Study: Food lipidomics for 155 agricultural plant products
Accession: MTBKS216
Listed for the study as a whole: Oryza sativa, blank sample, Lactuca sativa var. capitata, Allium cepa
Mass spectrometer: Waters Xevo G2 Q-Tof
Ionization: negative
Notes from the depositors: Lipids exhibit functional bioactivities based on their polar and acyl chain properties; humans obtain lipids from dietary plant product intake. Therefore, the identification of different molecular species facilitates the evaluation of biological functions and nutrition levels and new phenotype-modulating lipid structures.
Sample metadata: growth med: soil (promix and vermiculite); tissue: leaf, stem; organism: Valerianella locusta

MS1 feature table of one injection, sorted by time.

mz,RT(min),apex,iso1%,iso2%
322.714,13.99,4.0e2,-,-
341.048,13.99,3.4e2,-,-
232.763,13.99,2.4e2,-,-
206.974,13.99,3.9e2,-,-
136.865,13.99,2.1e2,-,-
320.726,14.00,2.0e2,-,-
187.864,14.00,3.1e2,-,-
142.882,14.00,2.4e2,-,-
100.933,14.00,2.1e2,-,-
102.951,14.01,2.7e2,-,-
278.741,14.02,2.3e2,-,-
276.740,14.02,2.1e2,-,-
210.949,14.02,6.2e2,-,-
132.867,14.02,5.8e2,-,-
178.975,14.03,2.4e2,-,-
123.054,14.03,3.0e2,-,-
320.714,14.04,8.7e2,-,-
221.846,14.04,4.4e2,-,-
136.861,14.04,3.0e2,-,-
261.890,14.04,2.6e2,-,-
197.813,14.05,3.0e2,-,-
158.975,14.05,2.1e2,-,-
109.040,14.05,7.2e2,-,-
206.971,14.05,5.0e2,-,-
322.713,14.06,4.2e2,-,-
197.809,14.06,4.0e2,-,-
106.042,14.06,2.9e2,-,-
195.811,14.06,2.7e2,-,-
203.939,14.07,5.2e2,-,-
136.864,14.07,3.9e2,-,-
142.881,14.08,2.2e2,-,-
180.842,14.10,7.3e2,-,-
182.921,14.10,5.1e2,-,-
324.716,14.10,2.9e2,-,-
221.845,14.11,3.6e2,-,-
182.955,14.11,2.5e2,-,-
320.713,14.11,4.8e2,-,-
276.742,14.12,5.2e2,-,-
228.981,14.12,4.4e2,-,-
341.052,14.12,3.2e2,-,-
136.860,14.12,2.6e2,-,-
144.881,14.12,1.9e2,-,-
322.716,14.13,3.6e2,-,-
134.036,14.13,1.9e2,-,-
137.009,14.13,5.2e2,-,-
320.718,14.13,4.4e2,-,-
144.876,14.13,2.2e2,-,-
206.973,14.13,4.8e2,-,-
123.056,14.14,2.4e2,-,-
134.867,14.15,5.8e2,-,-
322.722,14.15,4.6e2,-,-
299.002,14.16,5.1e2,-,-
132.868,14.16,7.3e2,-,-
276.742,14.16,2.1e2,-,-
228.977,14.16,2.4e2,-,-
142.882,14.17,3.6e2,-,-
234.758,14.18,4.0e2,-,-
189.855,14.18,5.0e2,-,-
252.994,14.18,3.4e2,-,-
278.739,14.18,2.7e2,-,-
232.763,14.18,3.5e2,-,-
206.965,14.18,3.0e2,-,-
206.978,14.18,2.1e2,-,-
180.841,14.19,7.6e2,-,-
178.978,14.19,3.6e2,-,-
162.838,14.19,2.4e2,-,-
106.039,14.19,1.9e2,-,-
210.952,14.20,5.6e2,-,-
182.835,14.20,1.9e2,-,-
164.835,14.20,1.8e2,-,-
187.865,14.21,3.6e2,-,-
134.987,14.21,2.3e2,-,-
219.847,14.22,7.0e2,-,-
197.807,14.22,4.0e2,-,-
253.000,14.23,4.3e2,-,-
102.948,14.23,6.8e2,-,-
195.806,14.23,2.3e2,-,-
320.718,14.24,4.4e2,-,-
137.010,14.25,3.8e2,-,-
182.921,14.25,7.2e2,-,-
221.842,14.27,5.4e2,-,-
256.952,14.27,3.1e2,-,-
125.870,14.27,2.0e2,-,-
162.840,14.28,3.1e2,-,-
255.824,14.28,3.2e2,-,-
322.714,14.29,3.8e2,-,-
100.933,14.29,2.7e2,-,-
261.895,14.29,2.3e2,-,-
276.742,14.29,1.8e2,-,-
206.970,14.29,5.2e2,-,-
341.043,14.29,2.4e2,-,-
182.949,14.29,2.2e2,-,-
278.743,14.30,3.0e2,-,-
305.937,14.30,1.9e2,-,-
210.949,14.31,5.2e2,-,-
109.040,14.32,8.2e2,-,-
278.739,14.33,2.6e2,-,-
136.865,14.33,2.2e2,-,-
106.042,14.33,2.1e2,-,-
341.917,14.33,2.1e2,-,-
132.870,14.34,5.7e2,-,-
324.712,14.35,3.7e2,-,-
162.840,14.35,2.3e2,-,-
255.823,14.35,1.9e2,-,-
671.455,14.35,2.2e2,-,-
256.958,14.35,3.0e2,-,-
278.732,14.35,2.7e2,-,-
221.842,14.36,5.0e2,-,-
178.979,14.37,3.9e2,-,-
132.867,14.37,4.9e2,-,-
295.045,14.37,2.5e2,-,-
261.888,14.38,1.8e2,-,-
180.925,14.38,7.9e2,-,-
123.056,14.38,2.3e2,-,-
253.001,14.39,6.1e2,-,-
182.923,14.39,4.7e2,-,-
178.975,14.39,2.7e2,-,-
324.719,14.39,2.3e2,-,-
162.842,14.39,2.2e2,-,-
206.975,14.39,3.2e2,-,-
174.955,14.39,2.9e2,-,-
106.042,14.39,2.3e2,-,-
341.050,14.40,3.7e2,-,-
136.864,14.41,2.6e2,-,-
144.879,14.42,2.9e2,-,-
256.955,14.42,4.5e2,-,-
232.764,14.43,3.2e2,-,-
162.839,14.43,3.1e2,-,-
199.808,14.43,2.4e2,-,-
261.895,14.44,3.0e2,-,-
158.975,14.44,2.2e2,-,-
134.990,14.44,2.0e2,-,-
252.998,14.45,5.5e2,-,-
160.839,14.45,2.6e2,-,-
132.867,14.45,5.1e2,-,-
167.876,14.46,3.0e2,-,-
160.843,14.47,2.4e2,-,-
324.717,14.48,3.0e2,-,-
